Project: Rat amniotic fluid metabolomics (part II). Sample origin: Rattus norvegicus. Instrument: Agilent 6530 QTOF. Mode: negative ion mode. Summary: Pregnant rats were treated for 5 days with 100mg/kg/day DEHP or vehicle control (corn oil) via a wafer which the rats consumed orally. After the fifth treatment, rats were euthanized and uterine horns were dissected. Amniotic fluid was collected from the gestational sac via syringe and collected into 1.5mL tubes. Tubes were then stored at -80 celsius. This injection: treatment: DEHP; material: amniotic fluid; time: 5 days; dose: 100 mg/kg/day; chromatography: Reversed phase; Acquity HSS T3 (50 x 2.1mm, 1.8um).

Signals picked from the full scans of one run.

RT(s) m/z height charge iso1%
1670 945.641 1.1e3 1 84
1671 201.886 2.8e3 - -
1671 269.840 1.1e3 - -
1671 125.874 1.1e3 - -
1671 192.928 1.0e3 - -
1671 215.871 1.0e3 - -
1671 928.681 1.4e3 1 34
1671 369.239 1.2e3 - -
1671 207.922 1.1e3 - -
1672 138.898 1.2e3 - -
1672 271.836 1.2e3 - -
1672 352.918 1.1e3 - -
1673 779.570 1.3e3 1 47
1673 227.201 1.2e3 - -
1673 682.596 1.0e3 1 44
1673 300.901 9.4e2 - -
1674 778.567 2.0e3 - -
1676 172.870 1.1e3 - -
1677 260.901 1.5e3 - -
1678 482.875 1.1e3 - -
1678 222.841 1.0e3 - -
1680 207.921 1.1e3 - -
1680 278.901 9.3e2 - -
1681 232.911 1.4e3 - -
1682 222.844 9.6e2 - -
1684 219.838 1.1e3 - -
1686 138.895 1.1e3 - -
1686 195.849 1.0e3 - -
1686 225.799 9.6e2 - -
1686 796.576 1.6e3 - -
1687 201.883 2.3e3 - -
1687 271.834 1.0e3 - -
1688 158.893 1.0e3 - -
1688 215.917 9.6e2 - -
1688 222.845 9.3e2 - -
1688 797.582 9.7e2 - -
1689 209.835 1.2e3 - -
1689 269.840 9.9e2 - -
1689 232.914 1.5e3 - -
1690 983.991 1.3e3 - -
1691 599.321 1.1e3 - -
1691 781.587 1.1e3 - -
1692 417.241 2.4e3 1 33
1692 780.583 1.4e3 - -
1692 248.964 1.3e3 - -
1693 766.563 1.1e3 1 62
1694 328.889 1.0e3 - -
1694 184.907 9.5e2 - -
1695 201.879 1.9e3 - -
1698 195.850 1.0e3 - -
1699 207.924 9.5e2 - -
1700 138.895 1.2e3 - -
1701 201.884 2.4e3 - -
1701 222.840 1.3e3 - -
1701 137.894 1.2e3 - -
1701 227.201 1.2e3 - -
1701 289.832 9.9e2 - -
1701 174.876 9.3e2 - -
1702 173.929 2.4e3 - -
1703 102.938 4.1e3 - -
1703 304.913 2.0e3 - -
1703 195.849 1.0e3 - -
1703 300.900 9.9e2 - -
1705 278.908 1.1e3 - -
1706 102.953 3.0e3 - -
1706 298.861 1.2e3 - -
1706 256.237 1.1e3 - -
1706 473.284 1.0e3 - -
1706 956.975 1.2e3 - -
1706 189.915 1.2e3 - -
1707 285.879 1.7e3 - -
1709 245.892 1.1e3 - -
1709 508.874 1.1e3 - -
1709 102.933 3.8e3 - -
1709 269.839 1.1e3 - -
1709 278.902 1.0e3 - -
1709 159.946 9.3e2 - -
1711 232.913 1.5e3 - -
1711 190.902 1.2e3 - -
1711 207.922 1.2e3 - -
1711 278.907 9.6e2 - -
1712 352.919 9.7e2 - -
1713 138.897 1.0e3 - -
1714 174.875 9.9e2 - -
1714 245.894 9.8e2 - -
1715 201.882 2.2e3 - -
1715 171.140 9.3e2 - -
1716 260.901 1.6e3 - -
1716 218.959 1.5e3 - -
1717 189.912 1.1e3 - -
1719 222.843 1.1e3 - -
1720 138.893 1.3e3 - -
1720 182.900 9.9e2 - -
1721 183.854 1.6e3 - -
1722 102.940 3.6e3 - -
1723 231.870 1.7e3 - -
1723 278.913 9.4e2 - -
1724 201.885 2.5e3 - -
1724 198.863 1.0e3 - -
1725 195.851 1.0e3 - -
1725 215.920 9.8e2 - -
1726 328.890 1.0e3 - -
1728 246.889 1.0e3 - -
1728 102.933 3.5e3 - -
1728 102.953 2.7e3 - -
1729 956.975 1.3e3 - -
1729 298.863 1.1e3 - -
1730 115.954 1.1e3 - -
1730 289.832 1.0e3 - -
1731 304.913 1.7e3 - -
1732 287.839 9.8e2 - -
1734 190.907 9.8e2 - -
1734 132.869 2.6e3 - -
1735 201.886 2.6e3 - -
1735 285.878 1.6e3 - -
1735 246.891 1.1e3 - -
1736 190.902 1.1e3 - -
1737 249.842 1.4e3 - -
1737 550.859 1.1e3 - -
1737 159.946 1.0e3 - -
1737 192.927 1.0e3 - -
1740 248.964 1.6e3 - -
1742 222.841 1.1e3 - -
1743 300.901 9.8e2 - -
1743 115.954 9.8e2 - -
1744 489.278 9.8e2 - -
1745 201.886 2.4e3 - -
1745 249.844 1.3e3 - -
1747 218.959 1.3e3 - -
1747 102.953 2.8e3 - -
1747 231.870 1.3e3 - -
1749 298.861 1.0e3 - -
1750 278.911 1.1e3 - -
1752 269.838 1.1e3 - -
1752 245.892 9.7e2 - -
1753 137.894 9.9e2 - -
1754 138.896 1.3e3 - -
1754 508.872 1.0e3 - -
1756 201.883 2.0e3 - -
1756 694.637 3.6e3 1 45
1756 102.933 3.4e3 - -
1756 102.953 2.8e3 - -
1756 256.236 9.3e2 - -
1757 215.920 9.6e2 - -
1760 298.861 1.0e3 - -
1760 328.889 1.0e3 - -
1762 246.886 1.0e3 - -
1763 190.902 9.9e2 - -
1763 159.948 9.3e2 - -
1763 115.952 1.0e3 - -
1764 612.832 9.5e2 - -
1765 231.873 1.1e3 - -
1766 352.918 1.1e3 - -
1767 369.239 1.5e3 - -
1767 300.902 1.0e3 - -
1768 190.909 9.7e2 - -
1768 102.934 3.6e3 - -
1768 102.953 2.8e3 - -
1768 298.862 9.5e2 - -
1769 259.872 1.2e3 - -
1769 233.864 9.4e2 - -
1770 218.958 1.4e3 - -
1772 138.893 1.1e3 - -
1773 285.879 1.3e3 - -
1774 259.869 1.1e3 - -
1775 102.942 3.3e3 - -
1775 222.841 1.0e3 - -
1776 346.902 1.1e3 - -
1776 159.945 1.0e3 - -
1779 189.916 9.3e2 - -
1782 102.940 3.5e3 - -
1782 189.912 9.5e2 - -
1783 232.914 1.7e3 - -
1783 138.895 1.2e3 - -
1787 298.860 1.0e3 - -
1789 207.923 9.6e2 - -
1789 184.907 9.3e2 - -
1790 102.933 3.6e3 - -
1790 956.983 1.2e3 - -
1791 190.902 1.0e3 - -
1793 278.913 1.0e3 - -
1793 195.853 9.5e2 - -
1794 508.871 1.2e3 - -
1795 278.908 9.6e2 - -
